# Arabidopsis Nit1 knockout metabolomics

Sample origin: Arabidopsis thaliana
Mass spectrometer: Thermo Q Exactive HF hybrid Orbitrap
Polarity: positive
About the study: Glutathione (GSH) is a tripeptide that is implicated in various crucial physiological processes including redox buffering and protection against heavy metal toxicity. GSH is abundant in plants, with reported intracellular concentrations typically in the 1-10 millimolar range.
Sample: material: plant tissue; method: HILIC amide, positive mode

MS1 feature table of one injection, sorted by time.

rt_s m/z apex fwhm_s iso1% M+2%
60 121.0761 9.8e5 2 - -
60 201.0660 1.8e6 2 - -
60 225.9781 1.5e6 2 - -
60 305.0957 1.4e6 2 - -
60 256.2274 1.0e6 2 - -
61 207.1593 9.0e6 3 10 -
61 224.1858 2.3e6 3 10 -
61 257.2225 1.8e6 2 13 -
61 291.0800 1.7e6 2 - -
61 149.0599 1.5e6 2 - -
61 109.1013 1.3e6 2 - -
61 211.0968 1.1e6 2 - -
61 116.0530 1.1e6 2 - -
61 131.1067 1.1e6 3 - -
61 258.1338 9.9e5 2 - -
61 180.1595 5.9e6 2 7 -
61 247.1542 4.9e6 2 14 -
61 264.1809 4.0e6 2 12 -
61 88.0758 3.9e6 2 - -
61 107.0704 3.0e6 4 4 -
61 201.0483 2.0e6 2 - -
61 184.1334 1.2e6 3 15 -
62 249.1699 1.9e6 2 - -
62 266.1963 1.2e6 2 - -
62 266.1521 1.1e6 2 - -
62 467.1893 7.9e6 2 23 -
62 279.1561 3.9e6 2 13 9
62 272.0542 2.8e6 2 - -
62 273.1235 2.6e6 2 15 -
62 170.0999 2.6e6 2 - -
62 256.0801 2.0e6 2 - -
62 250.1785 1.1e6 2 - -
63 214.1803 8.9e6 2 15 -
63 239.1280 3.2e6 2 - -
63 160.0758 1.8e6 2 - -
63 256.1544 1.8e6 2 - -
63 204.1420 1.7e6 2 - -
63 146.0602 1.1e6 2 - -
63 166.1439 7.6e6 2 5 -
63 259.1079 5.1e6 2 16 -
63 191.1279 2.8e6 2 8 -
63 89.0598 2.3e6 4 3 -
63 208.1545 1.6e6 2 - -
63 265.1404 1.4e6 2 - -
64 176.0708 1.7e6 2 - -
64 183.1018 1.6e6 3 - -
64 216.1419 1.1e6 1 - -
64 218.1390 1.1e6 3 - -
64 200.1648 4.4e6 2 11 -
64 88.0758 3.7e6 4 - -
64 372.3474 1.4e6 2 23 -
64 243.9955 1.2e6 2 - -
65 309.2274 3.9e6 2 17 -
65 172.0970 1.7e6 2 - -
65 173.1649 1.1e6 2 - -
65 142.1228 1.1e6 3 - -
65 224.1080 4.1e6 2 10 -
65 240.0820 3.9e6 2 - -
65 247.1840 3.6e6 2 11 -
65 138.1278 2.8e6 2 - -
65 326.2539 2.2e6 2 - -
65 128.0529 6.0e6 2 - -
65 193.0505 1.8e6 2 - -
65 237.1093 1.4e6 2 - -
65 133.0682 1.2e6 3 - -
65 186.1489 1.0e6 2 - -
66 102.1278 4.0e6 4 - -
66 471.3797 1.2e6 3 - -
66 205.0974 3.8e6 2 - -
66 135.1017 2.9e6 2 - -
66 369.0798 1.8e6 2 - -
66 111.0917 1.6e6 3 - -
67 179.0349 8.3e6 3 17 56
67 71.9905 5.4e6 3 - -
67 118.0686 2.9e6 3 - -
67 200.0176 2.6e6 2 - -
67 98.0602 2.3e6 2 - -
67 215.9916 2.0e6 2 - -
67 182.0271 1.6e6 3 - -
67 210.0926 1.5e6 2 - -
67 115.0367 1.4e6 2 - -
67 124.1122 1.3e6 2 - -
67 226.0664 1.2e6 2 - -
67 195.0624 1.2e6 2 - -
67 223.0935 3.5e6 3 5 -
67 172.1332 2.3e6 3 9 -
67 607.2919 2.2e6 2 41 -
67 130.0653 1.9e6 2 - -
68 164.0199 6.0e6 2 - -
68 118.0322 4.4e6 1 - -
68 80.0494 1.3e6 3 - -
69 80.0496 4.7e6 2 5 -
69 180.0689 4.3e6 2 - -
69 144.0479 3.8e6 2 - -
69 159.1129 3.5e6 2 7 -
69 230.2117 1.1e6 2 - -
69 124.0758 7.3e6 2 8 -
69 131.0526 7.2e6 2 7 5
69 103.0577 2.6e6 2 - -
69 237.1699 5.3e6 2 11 -
69 260.0590 1.7e6 2 - -
69 117.1023 1.3e6 1 - -
69 505.3900 1.2e6 2 51 -
70 210.1702 6.2e6 2 8 -
70 116.0707 4.7e6 2 4 -
70 117.0911 2.0e6 2 - -
70 215.1255 1.7e6 2 - -
70 231.0996 1.3e6 2 - -
70 184.1334 1.3e6 2 9 -
70 146.9803 1.2e6 7 - -
70 216.1960 8.9e6 2 12 -
70 138.1126 7.4e6 2 - -
70 103.0755 3.3e6 2 - -
70 177.0945 1.3e6 3 - -
71 96.0808 1.2e6 1 - -
71 244.1910 1.1e6 2 - -
71 124.0394 1.5e6 2 - -
71 154.1228 1.5e6 2 - -
71 97.0762 1.3e6 3 - -
71 165.1123 1.1e6 2 - -
72 205.1371 3.7e6 2 9 -
72 198.0351 2.9e6 2 - -
72 161.0787 2.7e6 2 - -
72 130.0864 2.3e6 2 - -
72 182.0612 1.6e6 3 - -
72 115.0578 1.3e6 2 - -
72 161.0760 1.2e6 2 - -
72 177.1056 1.2e6 2 - -
72 143.0527 1.1e6 2 - -
72 88.0758 5.3e6 10 4 -
72 416.0657 4.1e6 2 - -
72 126.0915 4.0e6 2 - -
72 144.9823 2.6e6 7 - -
72 418.0811 1.7e6 2 - -
72 147.0474 1.6e6 2 - -
72 549.4164 1.5e6 1 56 -
72 87.0263 7.8e6 3 - -
72 272.2222 6.8e6 2 - -
72 179.0738 4.3e6 2 - -
72 254.2116 2.6e6 2 - -
72 218.1212 1.8e6 2 - -
72 321.1668 1.4e6 2 - -
72 571.4293 1.0e6 2 76 -
73 158.0965 5.3e6 3 13 -
73 184.0195 7.3e6 3 - -
73 191.1214 5.5e6 4 - -
73 221.0922 5.3e6 3 - -
74 147.0605 4.3e6 3 - -
74 63.9982 2.7e6 3 - -
74 145.5782 2.6e6 1 - -
74 85.0107 1.8e6 3 - -
74 65.0059 1.7e6 2 - -
74 245.1320 1.6e6 2 - -
74 145.1206 1.5e6 2 - -
74 117.0369 1.3e6 3 - -
74 89.0222 1.3e6 3 - -
74 88.0298 1.0e6 3 - -
74 82.0652 2.2e6 3 - -
74 81.0336 1.5e6 3 - -
74 75.0264 1.4e6 3 - -
74 149.0742 4.5e6 2 - -
75 210.0620 1.7e6 2 - -
75 175.0867 4.8e6 2 - -
75 223.1542 1.8e6 3 - -
76 152.1283 3.2e6 2 - -
76 135.1016 3.2e6 2 - -
76 160.0758 3.0e6 2 - -
76 157.0837 1.9e6 2 - -
76 117.0911 1.4e6 2 - -
76 130.0653 1.4e6 2 - -
76 102.1279 3.9e6 9 - -
76 179.1279 2.6e6 3 12 -
76 196.1550 1.2e6 2 - -
77 266.1729 8.7e6 2 15 -
77 792.5626 2.7e6 2 50 19
77 289.2488 2.3e6 2 - -
77 487.3747 2.2e6 2 - -
77 180.1748 2.0e6 2 - -
77 61.0464 2.0e6 2 - -
77 61.0474 1.4e6 2 - -
77 208.1698 1.3e6 2 8 -
77 245.1752 1.1e6 2 - -
77 282.1469 6.3e6 2 13 -
78 585.4518 2.2e6 2 38 -
78 785.4604 1.5e6 2 56 -
78 769.4866 1.3e6 2 - -
78 103.0867 1.2e6 2 - -
78 637.4689 1.1e6 2 125 -
78 173.0811 1.0e6 2 - -
78 88.0758 3.8e6 3 - -
78 259.1477 1.4e6 2 18 -
78 139.0867 1.0e6 2 - -
78 227.1756 8.6e6 2 12 -
78 118.0652 2.1e6 15 - -
78 104.0707 1.7e6 2 - -
78 236.1139 1.3e6 2 - -
79 172.0969 1.6e6 2 - -
79 252.1573 3.0e6 2 - -
79 268.1313 2.6e6 2 - -
79 142.0864 1.9e6 3 8 -
80 374.0640 6.1e6 1 - -
80 400.1242 5.4e6 2 19 -
80 200.1283 3.5e6 2 - -
81 198.1491 9.0e6 1 - -
81 216.1596 8.2e6 1 - -
81 135.0475 3.0e6 2 - -
81 282.0289 1.4e6 2 - -
81 453.3692 6.8e6 2 - -
81 221.1209 6.4e6 1 - -
81 237.0873 6.3e6 2 11 -
81 250.0027 3.7e6 1 - -
81 102.0551 3.5e6 7 12 -
81 114.0551 3.3e6 2 - -
81 439.3535 2.6e6 1 - -
81 184.1334 2.6e6 2 - -
81 203.1103 2.5e6 1 - -
81 258.1703 2.3e6 1 - -
81 130.0650 1.8e6 2 - -
81 202.1439 1.7e6 2 - -
81 204.1056 1.6e6 1 - -
81 125.0711 1.5e6 3 - -
81 165.1124 1.3e6 1 - -
81 144.0656 1.1e6 2 - -
81 425.3379 1.1e6 1 - -
81 207.0766 1.1e6 1 - -
82 96.0445 8.7e6 2 - -
82 180.0691 4.6e6 1 - -
82 142.1228 4.4e6 2 - -
82 252.0725 4.0e6 2 - -
82 279.1198 2.8e6 2 - -
82 207.1054 2.6e6 1 - -
82 130.0864 2.3e6 2 - -
82 209.0811 2.3e6 2 - -
82 124.1122 2.0e6 2 - -
82 179.1102 2.0e6 1 - -
82 224.0234 1.8e6 2 - -
82 189.0947 1.6e6 1 - -
82 153.0911 1.5e6 2 - -
82 152.1071 1.4e6 2 - -
82 219.0766 1.3e6 2 - -
82 296.0249 1.2e6 2 - -
82 125.0962 1.1e6 2 - -
82 137.0599 1.1e6 3 - -
82 86.0601 6.3e6 1 - -
82 156.1021 5.1e6 2 - -
82 321.1482 3.3e6 2 - -
82 251.0885 3.3e6 1 - -
82 335.1605 3.3e6 2 21 -
82 174.1127 3.0e6 2 17 -
82 97.0398 2.7e6 1 - -
82 252.0184 1.8e6 2 - -
82 116.0707 1.7e6 8 - -
82 212.0234 1.6e6 2 - -
82 128.1071 1.3e6 2 - -
82 195.9921 1.0e6 2 - -
82 130.0500 6.9e6 2 5 -
82 159.1129 3.2e6 2 - -
82 191.0851 2.4e6 2 - -
82 266.0341 2.2e6 2 - -
82 112.0394 2.0e6 2 - -
83 610.2136 7.0e6 2 32 7
83 571.4727 6.6e6 2 42 -
83 760.5129 5.5e6 2 46 -
83 573.4884 4.1e6 2 37 -
83 762.5278 3.3e6 2 46 -
83 229.0709 2.8e6 2 - -
83 188.0919 2.6e6 2 - -
83 192.0769 2.3e6 2 12 -
83 549.4884 2.1e6 2 42 -
83 579.5352 2.0e6 2 49 9
83 264.1081 1.9e6 2 - -
83 575.5039 1.8e6 2 46 -
83 593.1869 1.8e6 2 36 -
83 743.4864 1.6e6 2 33 -
83 194.0671 1.4e6 2 - -
83 63.9069 9.9e5 2 - -
83 84.0445 8.2e6 2 5 -
83 239.1491 6.1e6 2 9 -
83 212.1495 5.4e6 2 - -
83 207.0654 4.8e6 2 11 -
83 256.1757 4.2e6 2 12 -
83 365.1712 1.5e6 2 26 -
83 351.1079 1.1e6 2 17 -
83 133.0860 9.8e5 2 - -
84 354.0680 5.9e6 2 15 9
84 144.9823 5.7e6 13 - -
84 102.1279 4.9e6 21 - -
84 300.2020 3.8e6 2 15 -
84 374.1448 1.8e6 2 15 -
84 524.1768 1.2e6 2 29 -
84 344.2283 3.4e6 2 17 -
84 130.1591 2.2e6 47 - -
84 122.0965 1.0e6 11 - -
85 279.1377 5.9e6 2 11 5
85 149.0745 4.7e6 2 6 4
85 388.2545 2.2e6 3 18 -
85 164.0741 1.8e6 2 7 -
85 261.1271 1.6e6 2 14 -
85 176.0708 1.1e6 2 13 -
85 125.0711 1.9e6 3 6 -
85 111.0554 1.9e6 2 - -
85 432.2808 1.5e6 3 19 -
86 102.0551 1.4e6 4 - -
86 61.0399 1.3e6 4 - -
86 79.0213 8.0e6 2 2 5
86 89.0598 2.1e6 2 - -
86 133.0860 1.2e6 2 - -
86 229.0377 1.2e6 2 10 -
86 213.0638 1.1e6 2 10 -
86 476.3071 1.1e6 2 20 -
86 128.0707 1.0e6 1 - -
87 146.0635 9.0e6 8 - -
87 189.0526 1.8e6 2 9 -
87 181.0973 1.6e6 2 9 -
87 173.0786 1.4e6 2 9 -
87 79.0213 8.0e6 2 2 5
87 88.0758 4.2e6 9 - -
87 194.0307 1.1e6 2 - -
88 130.0864 1.4e6 2 6 -
88 88.0758 4.4e6 4 - -
88 252.0184 3.1e6 4 7 14
89 203.1102 1.1e6 3 10 -
90 118.0864 2.0e6 3 5 -
90 410.1307 1.6e6 6 19 -
92 61.0399 1.3e6 4 - -
93 146.0635 7.2e6 9 - -
94 102.0374 6.9e6 3 4 5
94 88.0758 4.1e6 3 - -
94 166.0357 1.1e6 2 - -
94 118.0652 1.8e6 8 - -
96 191.0816 4.1e6 3 11 -
96 88.0758 4.0e6 3 - -
96 103.9556 3.1e6 2 - -
96 174.1126 1.0e6 2 - -
97 195.1229 2.4e6 7 9 -
97 121.9663 3.0e6 3 - -
97 105.9538 1.6e6 3 - -
97 126.0551 1.6e6 7 7 -
97 123.9645 1.2e6 3 - -
98 104.0707 2.0e6 1 6 -
98 123.0553 1.8e6 1 - -
98 116.0707 1.6e6 20 7 -
99 322.0924 2.1e6 4 16 -
99 123.0554 1.8e6 7 - -
99 121.0397 1.5e6 1 - -
99 61.0399 1.2e6 7 - -
99 88.0758 3.9e6 2 - -
99 130.0500 1.7e6 8 - -
100 151.0789 2.9e6 3 8 5
100 170.1177 4.3e6 9 - -
100 123.0475 1.3e6 2 - -
102 139.0503 4.5e6 7 6 -
102 121.0398 2.5e6 5 7 -
102 214.2529 1.6e6 3 14 -
102 96.0445 1.4e6 2 5 -
102 61.0399 1.1e6 2 - -
102 308.1243 1.0e6 3 18 -
102 230.2480 1.0e6 3 17 -
102 118.0652 1.9e6 14 - -
103 290.0695 1.1e6 5 13 5
104 88.0758 4.0e6 5 - -
104 238.0995 1.0e6 3 17 35
105 146.0635 6.3e6 10 - -
105 121.0398 1.7e6 4 - -
107 87.0554 2.0e6 3 3 -
108 206.1212 4.4e6 3 11 5
108 829.2322 1.0e6 12 43 -
109 116.0707 1.2e6 2 - -
109 387.2017 1.6e6 4 21 -
110 214.0850 1.3e6 4 - -
111 535.1815 3.4e6 9 31 7
111 808.3028 3.0e6 12 43 13
111 813.2582 1.1e6 12 42 13
112 116.0707 1.6e6 5 - -
112 119.0527 1.0e6 2 8 -
113 144.9823 3.8e6 9 - -
113 303.1343 1.2e6 5 18 -
113 102.0551 1.1e6 19 5 -
114 88.0758 3.9e6 6 - -
114 130.0864 1.0e6 3 4 -
115 144.9823 5.9e6 2 - -
115 146.0635 5.5e6 46 - -
115 282.1550 1.1e6 3 13 -
115 92.0370 1.1e6 2 - -
116 122.0965 5.9e6 3 9 -
116 235.1807 4.8e6 3 16 -
117 91.0543 1.3e6 3 - -
117 210.0974 3.2e6 5 8 -
118 146.9804 3.2e6 5 - -
118 263.1756 1.4e6 3 20 -
118 118.0652 4.7e6 5 8 -
118 147.0441 3.4e6 5 8 -
118 91.0543 2.9e6 5 - -
118 179.0703 1.0e6 4 - -
119 180.1020 2.2e6 3 10 -
120 102.1278 4.4e6 23 - -
120 168.0657 1.8e6 19 - -
120 419.1553 1.2e6 8 17 -
120 257.1021 8.2e6 7 12 2
120 464.2129 6.6e6 7 23 6
